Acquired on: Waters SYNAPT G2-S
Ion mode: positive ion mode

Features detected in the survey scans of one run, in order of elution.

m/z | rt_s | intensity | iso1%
209.166 | 983 | 3.9e2 | -
332.354 | 983 | 3.5e2 | -
394.439 | 983 | 3.3e2 | -
430.092 | 983 | 3.0e2 | -
310.201 | 983 | 2.9e2 | -
571.421 | 983 | 2.6e2 | -
261.129 | 983 | 2.3e2 | -
490.054 | 983 | 2.1e2 | -
639.275 | 983 | 2.0e2 | -
133.086 | 983 | 1.9e2 | -
803.249 | 983 | 1.8e2 | -
132.101 | 983 | 1.8e2 | -
830.256 | 983 | 1.8e2 | -
623.448 | 983 | 1.7e2 | -
230.140 | 984 | 3.1e2 | -
408.355 | 984 | 2.8e2 | -
403.105 | 984 | 2.5e2 | -
482.402 | 984 | 2.2e2 | -
474.999 | 984 | 1.8e2 | -
556.441 | 984 | 1.7e2 | -
321.131 | 986 | 2.6e2 | -
503.497 | 986 | 2.2e2 | -
708.119 | 986 | 2.1e2 | -
402.218 | 987 | 2.0e2 | -
615.449 | 988 | 2.6e2 | -
754.238 | 988 | 2.5e2 | -
297.044 | 988 | 2.3e2 | -
403.410 | 988 | 2.0e2 | -
829.260 | 991 | 2.2e2 | -
637.460 | 991 | 2.0e2 | -
312.360 | 992 | 3.9e2 | -
615.178 | 992 | 2.9e2 | -
253.116 | 993 | 2.0e2 | -
689.186 | 994 | 3.7e2 | -
151.095 | 994 | 1.8e2 | -
332.944 | 995 | 2.4e2 | -
725.514 | 995 | 2.1e2 | -
540.443 | 995 | 1.9e2 | -
681.488 | 995 | 1.9e2 | -
540.160 | 995 | 1.8e2 | -
360.958 | 995 | 1.8e2 | -
528.514 | 996 | 3.1e2 | -
342.017 | 996 | 3.1e2 | -
286.308 | 996 | 2.4e2 | -
333.007 | 996 | 2.3e2 | -
703.504 | 996 | 2.0e2 | 72
593.445 | 996 | 2.0e2 | -
389.092 | 997 | 3.0e2 | -
332.967 | 997 | 2.2e2 | -
231.065 | 997 | 2.0e2 | -
637.969 | 997 | 1.8e2 | -
424.201 | 998 | 2.4e2 | -
332.905 | 998 | 2.3e2 | -
593.440 | 998 | 1.8e2 | 74
173.079 | 998 | 1.8e2 | -
763.207 | 999 | 5.1e2 | -
782.150 | 999 | 4.5e2 | -
207.030 | 999 | 3.9e2 | -
333.060 | 999 | 2.7e2 | -
512.413 | 999 | 2.6e2 | -
659.475 | 999 | 2.1e2 | 82
533.341 | 999 | 1.9e2 | -
332.710 | 999 | 1.7e2 | -
332.303 | 1000 | 3.9e2 | -
335.343 | 1000 | 3.4e2 | -
801.255 | 1000 | 2.9e2 | -
270.307 | 1000 | 2.1e2 | -
361.039 | 1000 | 1.8e2 | -
126.055 | 1000 | 1.8e2 | -
286.310 | 1002 | 2.4e2 | -
430.082 | 1002 | 2.2e2 | -
690.199 | 1002 | 2.1e2 | -
371.064 | 1003 | 2.5e2 | -
571.598 | 1004 | 3.6e2 | -
332.352 | 1004 | 2.5e2 | -
374.339 | 1004 | 1.8e2 | -
708.129 | 1005 | 4.5e2 | -
357.010 | 1005 | 2.6e2 | -
374.375 | 1005 | 2.5e2 | -
783.140 | 1005 | 2.4e2 | 60
368.418 | 1005 | 1.9e2 | -
474.461 | 1006 | 3.3e2 | -
659.481 | 1006 | 2.6e2 | -
371.061 | 1006 | 2.4e2 | -
144.102 | 1006 | 2.1e2 | -
332.901 | 1006 | 1.9e2 | -
310.198 | 1007 | 2.1e2 | -
490.051 | 1007 | 1.8e2 | -
614.479 | 1007 | 1.8e2 | -
529.509 | 1007 | 1.7e2 | -
539.155 | 1008 | 2.4e2 | -
345.152 | 1010 | 1.9e2 | -
637.467 | 1011 | 2.3e2 | -
430.088 | 1011 | 1.8e2 | -
217.105 | 1012 | 2.1e2 | -
363.374 | 1013 | 3.7e2 | -
502.493 | 1013 | 3.6e2 | -
209.200 | 1013 | 2.5e2 | -
711.495 | 1014 | 2.9e2 | -
615.451 | 1014 | 2.7e2 | -
214.252 | 1014 | 2.1e2 | -
802.229 | 1014 | 2.0e2 | -
361.072 | 1014 | 2.0e2 | -
131.163 | 1014 | 2.0e2 | -
361.037 | 1014 | 1.9e2 | -
614.187 | 1015 | 3.1e2 | -
418.241 | 1016 | 3.6e2 | -
342.015 | 1016 | 3.1e2 | -
803.234 | 1016 | 3.0e2 | -
306.304 | 1016 | 2.6e2 | -
407.181 | 1016 | 2.6e2 | -
360.334 | 1016 | 2.2e2 | -
277.103 | 1016 | 2.1e2 | -
375.097 | 1018 | 4.7e2 | -
539.161 | 1018 | 3.9e2 | -
332.960 | 1018 | 2.8e2 | -
593.433 | 1018 | 2.7e2 | -
282.053 | 1018 | 2.6e2 | -
182.080 | 1018 | 2.1e2 | -
788.888 | 1019 | 2.9e2 | -
431.082 | 1019 | 2.1e2 | -
838.229 | 1019 | 2.0e2 | -
460.482 | 1020 | 4.1e2 | -
416.035 | 1020 | 3.7e2 | -
403.104 | 1020 | 3.6e2 | -
376.357 | 1020 | 3.5e2 | -
240.231 | 1020 | 3.3e2 | -
242.283 | 1020 | 3.1e2 | -
375.210 | 1020 | 1.8e2 | -
352.125 | 1020 | 1.7e2 | -
171.148 | 1021 | 3.1e2 | -
501.482 | 1021 | 2.6e2 | -
125.107 | 1021 | 2.4e2 | -
403.410 | 1021 | 2.1e2 | -
187.125 | 1021 | 1.8e2 | -
247.037 | 1021 | 1.7e2 | -
422.469 | 1022 | 5.0e2 | -
363.370 | 1022 | 3.9e2 | -
268.978 | 1022 | 2.1e2 | -
754.243 | 1022 | 2.0e2 | -
417.124 | 1022 | 1.9e2 | -
268.262 | 1022 | 1.7e2 | -
138.091 | 1022 | 1.7e2 | -
474.463 | 1023 | 3.7e2 | -
327.380 | 1023 | 3.1e2 | -
199.179 | 1023 | 2.8e2 | -
361.093 | 1023 | 2.4e2 | -
764.210 | 1023 | 2.3e2 | -
659.979 | 1023 | 2.0e2 | -
209.164 | 1023 | 1.9e2 | -
335.340 | 1024 | 5.0e2 | -
710.200 | 1024 | 2.4e2 | -
375.101 | 1024 | 2.3e2 | -
373.184 | 1024 | 2.1e2 | -
231.252 | 1024 | 1.8e2 | -
540.160 | 1024 | 1.8e2 | -
530.526 | 1025 | 5.1e2 | -
522.595 | 1025 | 4.3e2 | -
472.448 | 1025 | 4.2e2 | -
402.096 | 1025 | 3.7e2 | -
394.438 | 1025 | 2.5e2 | -
343.071 | 1025 | 2.1e2 | -
181.169 | 1026 | 4.5e2 | -
430.437 | 1026 | 2.8e2 | -
408.356 | 1026 | 2.7e2 | -
240.864 | 1026 | 2.6e2 | -
195.184 | 1026 | 2.6e2 | -
633.099 | 1026 | 2.5e2 | -
658.506 | 1026 | 2.0e2 | -
570.454 | 1026 | 1.8e2 | -
350.110 | 1026 | 1.7e2 | -
283.048 | 1027 | 3.9e2 | -
429.237 | 1027 | 3.4e2 | -
333.038 | 1027 | 2.1e2 | -
615.450 | 1027 | 2.1e2 | -
424.201 | 1027 | 1.9e2 | -
423.472 | 1027 | 1.8e2 | -
763.216 | 1028 | 5.0e2 | -
782.156 | 1028 | 4.6e2 | -
240.232 | 1028 | 4.4e2 | -
785.228 | 1028 | 3.6e2 | -
343.013 | 1028 | 3.0e2 | -
472.452 | 1028 | 2.3e2 | -
547.356 | 1028 | 2.1e2 | -
286.308 | 1028 | 2.0e2 | -
332.958 | 1028 | 1.8e2 | -
431.085 | 1028 | 1.7e2 | -
505.105 | 1028 | 1.7e2 | -
557.090 | 1029 | 2.6e2 | -
326.964 | 1030 | 3.6e2 | -
129.102 | 1030 | 3.1e2 | -
376.354 | 1031 | 4.1e2 | -
365.156 | 1031 | 2.6e2 | -
549.411 | 1031 | 2.5e2 | -
529.515 | 1031 | 2.5e2 | -
142.033 | 1031 | 1.9e2 | -
332.361 | 1031 | 1.8e2 | -
124.024 | 1031 | 1.8e2 | -
266.998 | 1032 | 4.1e2 | -
149.023 | 1032 | 3.3e2 | -
417.032 | 1032 | 2.8e2 | -
304.059 | 1032 | 2.2e2 | -
346.309 | 1032 | 2.1e2 | -
361.117 | 1032 | 1.9e2 | -
381.247 | 1032 | 1.9e2 | -
488.508 | 1034 | 4.7e2 | -
261.130 | 1034 | 2.7e2 | -
343.991 | 1034 | 1.8e2 | -
342.019 | 1035 | 3.7e2 | -
552.632 | 1035 | 3.1e2 | -
376.359 | 1035 | 2.3e2 | -
710.203 | 1035 | 2.2e2 | -
286.311 | 1035 | 1.8e2 | -
306.306 | 1036 | 3.6e2 | -
230.140 | 1036 | 3.2e2 | -
154.087 | 1036 | 2.4e2 | -
129.138 | 1036 | 2.3e2 | -
637.962 | 1036 | 2.0e2 | -
332.306 | 1037 | 2.3e2 | -
556.435 | 1037 | 2.1e2 | -
400.986 | 1037 | 1.9e2 | -
558.089 | 1037 | 1.8e2 | -
703.501 | 1037 | 1.8e2 | -
209.153 | 1038 | 5.2e2 | -
502.499 | 1038 | 3.9e2 | -
310.201 | 1038 | 2.8e2 | -
528.516 | 1038 | 2.6e2 | -
637.306 | 1038 | 2.5e2 | -
783.136 | 1038 | 2.3e2 | -
363.309 | 1038 | 1.9e2 | -
403.406 | 1039 | 2.1e2 | -
577.121 | 1039 | 2.1e2 | -
352.123 | 1039 | 2.0e2 | -
379.137 | 1039 | 2.0e2 | -
475.468 | 1039 | 1.7e2 | -
689.198 | 1040 | 5.4e2 | -
374.375 | 1040 | 2.7e2 | -
332.934 | 1040 | 2.1e2 | -
332.903 | 1040 | 2.0e2 | -
786.233 | 1040 | 2.0e2 | -
332.976 | 1041 | 2.3e2 | -
350.110 | 1041 | 1.9e2 | -
389.093 | 1042 | 4.6e2 | -
403.110 | 1042 | 3.9e2 | -
615.184 | 1042 | 3.2e2 | -
838.236 | 1042 | 2.7e2 | -
417.124 | 1042 | 2.1e2 | -
691.953 | 1042 | 2.1e2 | -
490.050 | 1042 | 2.1e2 | -
213.846 | 1042 | 2.1e2 | -
373.120 | 1042 | 1.9e2 | -
663.452 | 1042 | 1.8e2 | -
803.229 | 1042 | 1.8e2 | -
504.104 | 1043 | 4.0e2 | -
519.136 | 1043 | 3.6e2 | -
526.428 | 1043 | 1.9e2 | -
124.024 | 1043 | 1.7e2 | -
343.073 | 1044 | 3.1e2 | -
764.213 | 1044 | 2.3e2 | -
784.145 | 1044 | 2.2e2 | -
209.164 | 1044 | 2.0e2 | -
528.510 | 1045 | 5.3e2 | -
111.091 | 1045 | 5.0e2 | -
408.361 | 1045 | 5.0e2 | -
637.463 | 1045 | 3.6e2 | -
332.887 | 1045 | 2.8e2 | -
346.344 | 1045 | 2.4e2 | -
343.294 | 1045 | 2.4e2 | -
192.138 | 1045 | 2.2e2 | -
333.032 | 1045 | 2.1e2 | -
804.241 | 1045 | 1.9e2 | -
540.157 | 1045 | 1.9e2 | -
165.113 | 1046 | 2.1e2 | -
321.129 | 1046 | 2.1e2 | -
375.214 | 1046 | 2.0e2 | -
539.163 | 1047 | 3.2e2 | -
710.126 | 1047 | 2.1e2 | -
520.136 | 1048 | 3.0e2 | -
489.051 | 1048 | 2.7e2 | -
360.386 | 1048 | 1.8e2 | -
659.473 | 1050 | 2.6e2 | -
209.170 | 1051 | 3.8e2 | -
357.066 | 1051 | 3.7e2 | -
144.927 | 1051 | 3.0e2 | -
199.180 | 1051 | 2.3e2 | -
345.153 | 1051 | 2.0e2 | -
829.661 | 1051 | 1.8e2 | -
178.133 | 1051 | 1.7e2 | -
231.066 | 1051 | 1.7e2 | -
258.278 | 1052 | 5.1e2 | -
542.562 | 1052 | 3.7e2 | 54
240.866 | 1052 | 2.8e2 | -
283.047 | 1052 | 2.7e2 | -
571.423 | 1052 | 2.6e2 | -
242.284 | 1052 | 1.9e2 | -
392.245 | 1052 | 1.9e2 | -
460.482 | 1053 | 4.6e2 | -
788.891 | 1053 | 3.2e2 | -
681.491 | 1053 | 2.4e2 | -
332.353 | 1053 | 2.2e2 | -
361.074 | 1053 | 2.0e2 | -
343.015 | 1053 | 1.9e2 | -
422.470 | 1054 | 4.7e2 | -
363.370 | 1054 | 3.2e2 | -
637.299 | 1054 | 2.1e2 | -
658.512 | 1054 | 1.8e2 | -
366.408 | 1055 | 4.6e2 | -
570.599 | 1055 | 3.9e2 | -
133.087 | 1055 | 2.3e2 | -
321.132 | 1055 | 2.3e2 | -
803.243 | 1056 | 5.1e2 | -
530.519 | 1056 | 3.0e2 | -
837.239 | 1056 | 3.0e2 | -
614.481 | 1056 | 1.8e2 | -
170.128 | 1057 | 3.3e2 | -
500.484 | 1057 | 3.0e2 | -
429.238 | 1058 | 2.9e2 | -
375.078 | 1058 | 2.3e2 | -
557.090 | 1059 | 4.3e2 | -
286.309 | 1059 | 2.3e2 | -
189.113 | 1059 | 2.1e2 | -
217.104 | 1059 | 2.0e2 | -
838.236 | 1059 | 1.9e2 | -
332.934 | 1059 | 1.7e2 | -
363.374 | 1060 | 3.5e2 | -
403.111 | 1060 | 2.8e2 | -
237.231 | 1060 | 1.8e2 | -
539.159 | 1061 | 3.6e2 | -
504.109 | 1061 | 2.9e2 | -
332.305 | 1062 | 2.8e2 | 60
571.598 | 1062 | 2.5e2 | -
195.184 | 1062 | 2.3e2 | -
227.183 | 1062 | 2.1e2 | -
472.448 | 1063 | 4.2e2 | -
503.102 | 1064 | 4.2e2 | 51
375.212 | 1064 | 2.8e2 | -
162.899 | 1064 | 2.5e2 | -
533.339 | 1064 | 1.7e2 | -
363.370 | 1066 | 3.7e2 | -
375.098 | 1066 | 3.3e2 | -
207.031 | 1066 | 3.0e2 | -
409.180 | 1066 | 2.6e2 | -
242.283 | 1066 | 1.9e2 | -
500.478 | 1067 | 3.8e2 | -
112.111 | 1067 | 2.9e2 | -
637.466 | 1067 | 2.7e2 | -
488.504 | 1067 | 2.6e2 | -
321.128 | 1067 | 2.2e2 | -
635.108 | 1067 | 2.2e2 | -
284.995 | 1068 | 2.1e2 | -
332.352 | 1069 | 3.8e2 | -
277.103 | 1070 | 2.7e2 | -
148.085 | 1070 | 2.1e2 | -
634.100 | 1070 | 2.0e2 | -
836.222 | 1071 | 3.6e2 | -
539.164 | 1071 | 2.7e2 | -
523.598 | 1071 | 2.4e2 | -
125.106 | 1071 | 2.3e2 | -
182.081 | 1071 | 1.8e2 | -
280.095 | 1071 | 1.8e2 | -
505.101 | 1072 | 1.9e2 | -
430.439 | 1075 | 3.3e2 | -
763.224 | 1075 | 2.7e2 | -
788.885 | 1075 | 2.0e2 | -
725.235 | 1076 | 2.4e2 | -
665.578 | 1076 | 1.8e2 | -
803.243 | 1077 | 4.8e2 | -
593.439 | 1078 | 1.9e2 | -
417.029 | 1078 | 1.7e2 | -
403.108 | 1079 | 3.0e2 | -
327.381 | 1079 | 2.9e2 | -
663.451 | 1079 | 1.9e2 | -
174.089 | 1079 | 1.7e2 | -
782.136 | 1080 | 3.6e2 | -
837.245 | 1080 | 2.6e2 | -
522.594 | 1082 | 3.7e2 | -
530.520 | 1082 | 2.3e2 | -
497.233 | 1082 | 1.9e2 | -
333.009 | 1082 | 1.8e2 | -
342.017 | 1083 | 2.4e2 | -
445.290 | 1083 | 2.2e2 | -
144.927 | 1083 | 1.8e2 | -
217.103 | 1084 | 1.8e2 | -
472.444 | 1085 | 2.7e2 | -
310.200 | 1085 | 1.9e2 | -
552.628 | 1085 | 1.7e2 | -
762.205 | 1087 | 5.3e2 | -
401.215 | 1087 | 4.3e2 | -
615.173 | 1087 | 2.6e2 | -
529.510 | 1087 | 2.2e2 | -
709.132 | 1088 | 3.8e2 | -
409.181 | 1088 | 3.1e2 | -
363.371 | 1088 | 3.0e2 | -
233.078 | 1088 | 2.3e2 | -
614.185 | 1088 | 2.2e2 | -
547.354 | 1088 | 2.2e2 | -
591.384 | 1088 | 1.9e2 | -
266.998 | 1089 | 4.7e2 | -
282.051 | 1089 | 3.3e2 | -
785.236 | 1089 | 2.8e2 | -
